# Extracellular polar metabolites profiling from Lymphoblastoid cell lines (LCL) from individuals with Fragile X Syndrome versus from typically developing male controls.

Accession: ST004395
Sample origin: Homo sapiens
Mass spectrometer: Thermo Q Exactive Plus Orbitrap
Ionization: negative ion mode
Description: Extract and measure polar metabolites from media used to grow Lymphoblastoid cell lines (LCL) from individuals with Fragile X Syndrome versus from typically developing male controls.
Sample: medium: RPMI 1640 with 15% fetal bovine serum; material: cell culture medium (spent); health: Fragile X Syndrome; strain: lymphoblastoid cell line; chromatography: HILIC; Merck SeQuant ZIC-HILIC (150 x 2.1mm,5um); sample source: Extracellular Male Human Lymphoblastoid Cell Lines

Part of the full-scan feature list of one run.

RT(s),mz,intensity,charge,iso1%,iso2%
690,405.113,6.7e4,-,-,-
690,243.100,6.5e4,-,-,-
690,200.093,6.4e4,-,-,-
690,319.092,6.2e4,-,-,-
690,169.051,5.7e4,-,-,-
690,205.012,5.7e4,-,-,-
690,146.054,5.1e4,-,-,-
692,161.092,5.3e4,-,-,-
693,285.154,2.2e5,-,-,-
693,146.045,1.6e5,-,-,-
693,198.917,5.6e4,-,-,-
693,239.016,5.1e4,-,-,-
693,100.932,4.9e4,-,-,-
693,325.147,4.8e4,-,-,-
695,220.101,1.0e5,-,-,-
695,273.023,7.5e4,-,-,-
695,371.000,5.5e4,-,-,-
695,238.128,5.1e4,-,-,-
695,242.104,5.0e4,-,-,-
696,132.078,1.3e5,-,-,-
696,145.061,1.2e5,-,-,-
696,131.085,9.7e4,-,-,-
696,131.089,7.9e4,-,-,-
696,189.072,5.6e4,-,-,-
696,231.006,4.6e4,-,-,-
698,216.060,1.0e5,-,-,-
699,80.964,4.5e5,-,-,-
699,88.039,3.4e5,-,-,-
699,131.077,7.1e4,-,-,-
699,164.071,6.1e4,-,-,-
701,117.927,2.6e5,-,-,-
702,147.029,2.1e5,-,-,-
703,121.028,2.9e5,-,-,-
703,131.089,7.3e4,-,-,-
703,159.893,4.9e4,-,-,-
705,290.088,1.8e5,-,-,-
705,211.073,7.5e4,-,-,-
706,129.018,1.7e5,-,-,-
708,156.894,5.6e4,-,-,-
709,91.029,4.3e5,1,6,-
709,81.044,2.6e5,-,-,-
709,150.066,2.0e5,-,-,-
709,123.019,1.6e5,-,-,-
709,216.089,1.2e5,-,-,-
709,164.046,9.9e4,-,-,-
709,117.020,8.2e4,-,-,-
709,183.067,7.9e4,-,-,-
709,174.078,7.8e4,-,-,-
709,156.056,7.4e4,-,-,-
709,200.057,6.9e4,-,-,-
709,196.062,6.6e4,-,-,-
709,120.019,6.6e4,-,-,-
709,199.062,6.4e4,-,-,-
709,169.051,6.3e4,-,-,-
709,160.062,6.2e4,-,-,-
709,182.046,6.1e4,-,-,-
709,203.093,6.0e4,-,-,-
709,132.019,5.5e4,-,-,-
709,155.035,4.9e4,-,-,-
709,172.051,4.7e4,-,-,-
709,135.019,4.6e4,-,-,-
711,80.964,4.5e5,-,-,-
711,213.089,7.9e4,-,-,-
711,188.057,7.0e4,-,-,-
711,242.873,4.9e4,-,-,-
711,162.077,4.6e4,-,-,-
712,148.051,4.2e5,-,-,-
712,108.019,1.8e5,-,-,-
712,144.056,1.6e5,-,-,-
712,187.062,1.5e5,-,-,-
712,177.077,1.2e5,-,-,-
712,152.045,8.4e4,-,-,-
712,158.046,8.4e4,-,-,-
712,200.093,7.8e4,-,-,-
712,134.071,7.7e4,-,-,-
712,135.030,6.5e4,-,-,-
712,158.035,5.7e4,-,-,-
712,98.035,5.5e4,-,-,-
714,90.008,3.1e5,-,-,-
714,107.024,2.2e5,-,-,-
714,178.061,8.4e4,-,-,-
714,118.950,7.2e4,-,-,-
714,191.093,6.7e4,-,-,-
714,193.072,6.6e4,-,-,-
714,205.072,6.3e4,-,-,-
714,233.030,6.2e4,-,-,-
714,165.077,6.1e4,-,-,-
714,199.073,6.1e4,-,-,-
714,118.004,5.0e4,-,-,-
714,138.055,4.7e4,-,-,-
715,96.976,1.2e5,-,-,-
715,131.089,6.9e4,-,-,-
717,145.013,4.9e4,-,-,-
718,129.091,1.9e5,-,-,-
718,240.871,1.2e5,-,-,-
718,158.943,8.5e4,-,-,-
718,160.892,5.9e4,-,-,-
720,159.113,1.8e5,-,-,-
721,80.964,4.2e5,-,-,-
721,88.039,3.7e5,-,-,-
721,136.890,1.3e5,-,-,-
721,164.071,4.6e4,-,-,-
724,117.927,3.7e5,-,-,-
724,176.941,5.0e4,-,-,-
724,135.894,4.7e4,-,-,-
727,131.089,6.2e4,-,-,-
727,90.922,5.4e4,-,-,-
728,121.028,2.7e5,-,-,-
728,180.957,5.7e4,-,-,-
730,200.093,7.9e4,-,-,-
730,169.051,6.8e4,-,-,-
730,89.013,6.5e4,-,-,-
730,158.035,6.1e4,-,-,-
730,230.104,5.5e4,-,-,-
730,226.073,5.1e4,-,-,-
730,241.084,4.9e4,-,-,-
731,224.915,7.5e4,-,-,-
731,228.931,6.7e4,-,-,-
731,136.948,4.8e4,-,-,-
733,80.964,4.3e5,-,-,-
733,143.107,2.7e5,-,-,-
733,205.072,5.5e4,-,-,-
733,107.036,4.8e4,-,-,-
737,83.024,4.4e5,-,-,-
737,80.964,4.2e5,-,-,-
739,121.028,2.9e5,-,-,-
739,150.066,2.0e5,-,-,-
739,162.959,1.2e5,-,-,-
739,156.056,6.1e4,-,-,-
739,165.077,6.1e4,-,-,-
739,176.046,4.7e4,-,-,-
740,117.927,4.0e5,-,-,-
740,91.029,4.0e5,1,6,-
740,272.883,1.2e5,-,-,-
740,117.020,7.8e4,-,-,-
740,323.146,6.7e4,-,-,-
740,159.030,6.6e4,-,-,-
740,178.061,6.5e4,-,-,-
740,160.062,6.3e4,-,-,-
740,122.966,6.2e4,-,-,-
740,140.045,6.2e4,-,-,-
740,161.082,5.9e4,-,-,-
740,485.199,5.8e4,1,24,-
740,199.062,5.8e4,-,-,-
740,162.078,4.9e4,-,-,-
744,237.871,7.9e4,-,-,-
746,78.958,4.4e5,-,-,-
747,234.872,8.0e4,-,-,-
747,238.870,7.9e4,-,-,-
749,80.964,4.3e5,-,-,-
749,91.029,3.7e5,-,-,-
749,94.003,6.6e4,-,-,-
749,146.054,5.2e4,-,-,-
750,82.040,2.4e5,-,-,-
750,108.019,1.7e5,-,-,-
750,134.071,6.4e4,-,-,-
750,160.062,6.3e4,-,-,-
750,239.871,5.6e4,-,-,-
750,140.045,5.4e4,-,-,-
753,96.976,1.5e5,-,-,-
753,100.932,6.8e4,-,-,-
755,146.965,3.7e5,-,-,-
755,115.075,2.5e5,-,-,-
755,185.090,1.2e5,-,-,-
755,146.094,4.7e4,-,-,-
755,287.039,5.2e4,-,-,-
756,265.057,1.2e5,1,13,-
756,291.055,4.6e4,-,-,-
758,313.186,1.6e5,-,-,-
758,230.075,1.5e5,1,10,-
758,115.919,6.9e4,-,-,-
759,146.101,3.7e5,1,9,-
759,203.088,5.4e4,-,-,-
759,204.088,5.0e4,-,-,-
763,91.029,3.4e5,-,-,-
765,117.927,3.9e5,-,-,-
768,91.029,2.8e5,-,-,-
772,82.028,3.1e5,-,-,-
772,81.044,2.8e5,-,-,-
772,150.066,2.3e5,-,-,-
772,150.030,1.0e5,-,-,-
772,152.045,9.5e4,-,-,-
772,135.030,7.7e4,-,-,-
772,135.066,6.9e4,-,-,-
772,169.051,6.3e4,-,-,-
772,241.084,5.5e4,-,-,-
772,301.051,5.4e4,1,7,-
772,76.003,5.3e4,-,-,-
772,151.061,5.2e4,-,-,-
772,146.054,5.1e4,-,-,-
772,176.082,4.8e4,-,-,-
775,315.046,4.9e4,-,-,-
778,83.024,4.5e5,-,-,-
778,95.979,2.1e5,-,-,-
778,96.976,1.3e5,-,-,-
778,196.089,5.1e4,-,-,-
778,489.158,6.0e4,1,15,-
779,82.028,2.3e5,-,-,-
779,172.957,1.6e5,-,-,-
779,173.095,1.0e5,-,-,-
779,154.946,5.8e4,-,-,-
779,176.046,4.7e4,-,-,-
781,91.029,3.9e5,-,-,-
781,293.063,1.5e5,-,-,-
781,391.180,1.1e5,-,-,-
781,210.078,8.4e4,-,-,-
781,188.057,8.4e4,-,-,-
781,174.066,8.0e4,-,-,-
781,191.057,6.1e4,-,-,-
781,147.030,6.0e4,-,-,-
781,199.073,5.1e4,-,-,-
781,203.093,4.9e4,-,-,-
781,191.093,4.9e4,-,-,-
782,584.323,1.3e5,1,20,-
782,213.084,6.7e4,-,-,-
784,173.109,1.5e5,-,-,-
784,522.331,1.3e5,1,16,-
784,619.305,8.4e4,-,-,-
784,175.107,7.4e4,-,-,-
784,445.193,6.2e4,1,12,-
784,347.216,4.2e5,-,-,-
785,143.107,2.8e5,-,-,-
785,695.440,2.0e5,-,-,-
785,236.100,7.6e4,-,-,-
785,717.422,4.6e4,-,-,-
787,174.101,3.0e5,-,-,-
787,565.293,1.5e5,-,-,-
787,271.081,7.2e4,-,-,-
787,348.220,6.1e4,1,17,-
788,370.202,1.4e5,-,-,-
788,696.443,7.3e4,1,19,-
788,132.078,4.8e4,-,-,-
788,273.030,1.0e5,-,-,-
789,136.050,3.3e5,-,-,-
789,161.082,7.7e4,-,-,-
789,157.080,4.7e4,-,-,-
791,178.058,2.2e5,-,-,-
791,154.061,1.3e5,-,-,-
791,211.029,5.6e4,-,-,-
792,96.976,1.6e5,-,-,-
794,130.040,4.5e5,1,10,14
794,120.055,4.2e5,-,-,-
794,171.067,4.2e5,1,9,-
794,133.051,4.1e5,-,-,-
794,163.061,4.1e5,-,-,-
794,159.067,3.7e5,-,-,-
794,121.028,3.2e5,-,-,-
794,147.066,2.9e5,-,-,-
794,186.078,2.9e5,-,-,-
794,150.066,2.6e5,-,-,-
794,93.008,2.5e5,-,-,-
794,172.062,2.4e5,-,-,-
794,162.066,2.3e5,-,-,-
794,160.051,2.3e5,-,-,-
794,119.024,2.2e5,-,-,-
794,187.062,2.2e5,-,-,-
794,189.077,2.1e5,-,-,-
794,146.035,2.1e5,-,-,-
794,173.046,2.0e5,-,-,-
794,198.078,1.8e5,-,-,-
794,158.046,1.8e5,-,-,-
794,116.024,1.7e5,-,-,-
794,214.073,1.6e5,-,-,-
794,216.088,1.6e5,-,-,-
794,146.071,1.5e5,-,-,-
794,201.077,1.4e5,-,-,-
794,164.045,1.3e5,-,-,-
794,190.073,1.3e5,-,-,-
794,174.066,1.2e5,-,-,-
794,228.088,1.2e5,-,-,-
794,156.056,1.2e5,-,-,-
794,150.030,1.2e5,-,-,-
794,213.088,1.1e5,-,-,-
794,212.093,1.1e5,-,-,-
794,200.057,1.1e5,-,-,-
794,196.062,1.1e5,-,-,-
794,188.057,9.9e4,-,-,-
794,147.030,9.7e4,-,-,-
794,166.061,9.7e4,-,-,-
794,183.067,9.6e4,-,-,-
794,200.093,9.6e4,-,-,-
794,225.089,9.2e4,-,-,-
794,176.046,9.1e4,-,-,-
794,89.013,9.0e4,-,-,-
794,191.057,9.0e4,-,-,-
794,174.077,8.8e4,-,-,-
794,155.035,8.6e4,-,-,-
794,204.088,8.6e4,-,-,-
794,199.062,8.2e4,-,-,-
794,135.019,8.1e4,-,-,-
794,162.077,7.9e4,-,-,-
794,230.104,7.9e4,-,-,-
794,159.030,7.8e4,-,-,-
794,211.073,7.7e4,-,-,-
794,165.077,7.7e4,-,-,-
794,217.072,7.7e4,-,-,-
794,191.093,7.5e4,-,-,-
794,232.084,7.3e4,-,-,-
794,237.089,7.3e4,-,-,-
794,226.073,7.3e4,-,-,-
794,142.040,7.2e4,-,-,-
794,229.084,7.0e4,-,-,-
794,255.100,7.0e4,-,-,-
794,158.035,7.0e4,-,-,-
794,203.057,6.9e4,-,-,-
794,199.073,6.9e4,-,-,-
794,193.072,6.8e4,-,-,-
794,243.100,6.6e4,-,-,-
794,158.071,6.5e4,-,-,-
794,239.105,6.3e4,-,-,-
794,240.089,6.3e4,-,-,-
794,170.046,6.2e4,-,-,-
794,177.041,6.1e4,-,-,-
794,182.046,6.0e4,-,-,-
794,230.068,5.8e4,-,-,-
794,151.061,5.7e4,-,-,-
794,218.068,5.4e4,-,-,-
794,242.104,5.4e4,-,-,-
794,227.068,5.1e4,-,-,-
794,219.088,5.0e4,-,-,-
794,220.083,4.7e4,-,-,-
795,133.059,8.6e4,-,-,-
798,143.107,2.9e5,-,-,-
798,235.078,1.3e5,-,-,-
802,78.958,3.2e5,-,-,-
802,82.028,3.1e5,-,-,-
802,108.019,2.1e5,-,-,-
802,120.019,9.3e4,-,-,-
802,162.030,5.9e4,-,-,-
802,253.077,4.9e4,-,-,-
804,136.050,4.1e5,-,-,-
804,175.061,3.1e5,-,-,-
804,149.046,1.7e5,-,-,-
804,184.062,1.3e5,-,-,-
804,205.072,8.7e4,-,-,-
804,169.051,5.9e4,-,-,-
804,107.036,4.8e4,-,-,-
804,301.051,6.4e4,1,6,-
805,160.062,7.1e4,-,-,-
805,132.019,6.3e4,-,-,-
807,94.003,8.7e4,-,-,-
807,98.035,5.0e4,-,-,-
810,80.964,4.5e5,-,-,-
813,94.992,1.6e5,-,-,-
813,112.936,1.0e5,-,-,-
814,187.119,1.4e5,-,-,-
818,94.003,5.9e4,-,-,-
818,160.062,4.7e4,-,-,-
820,78.958,3.2e5,-,-,-
820,135.030,5.8e4,-,-,-
824,95.979,2.1e5,-,-,-
824,114.933,2.0e5,-,-,-
829,96.968,4.3e5,-,-,-
830,91.029,4.4e5,-,-,-
832,78.958,2.9e5,-,-,-
832,158.035,7.1e4,-,-,-
832,146.054,6.5e4,-,-,-
832,135.066,6.2e4,-,-,-
832,193.072,6.2e4,-,-,-
832,169.051,5.3e4,-,-,-
832,191.093,5.2e4,-,-,-
832,199.073,5.1e4,-,-,-
832,239.105,5.1e4,-,-,-
832,199.062,5.0e4,-,-,-
832,107.036,4.6e4,-,-,-
832,148.062,4.6e4,-,-,-
832,162.030,4.6e4,-,-,-
833,118.950,5.5e4,-,-,-
836,150.066,2.2e5,-,-,-
836,135.030,7.5e4,-,-,-
836,160.062,6.8e4,-,-,-
836,142.040,6.6e4,-,-,-
836,94.003,6.5e4,-,-,-
836,158.071,6.1e4,-,-,-
836,132.019,5.5e4,-,-,-
836,177.041,5.2e4,-,-,-
836,176.057,5.1e4,-,-,-
836,98.035,5.1e4,-,-,-
836,155.035,5.1e4,-,-,-
836,137.046,5.0e4,-,-,-
840,78.958,3.0e5,-,-,-
843,117.927,4.5e5,-,-,-
843,143.107,3.0e5,-,-,-
843,94.992,1.8e5,-,-,-
845,134.893,2.9e5,-,-,-
849,78.958,2.8e5,-,-,-
854,159.030,6.6e4,-,-,-
854,155.035,5.7e4,-,-,-
854,177.041,5.4e4,-,-,-
854,226.073,5.2e4,-,-,-
862,176.941,4.7e4,-,-,-
864,147.030,8.4e4,-,-,-
864,117.020,6.1e4,-,-,-
864,229.084,5.7e4,-,-,-
864,142.040,5.6e4,-,-,-
864,241.084,5.6e4,-,-,-
864,232.084,5.5e4,-,-,-
864,212.057,4.8e4,-,-,-
865,80.964,4.5e5,-,-,-
871,129.091,2.5e5,-,-,-
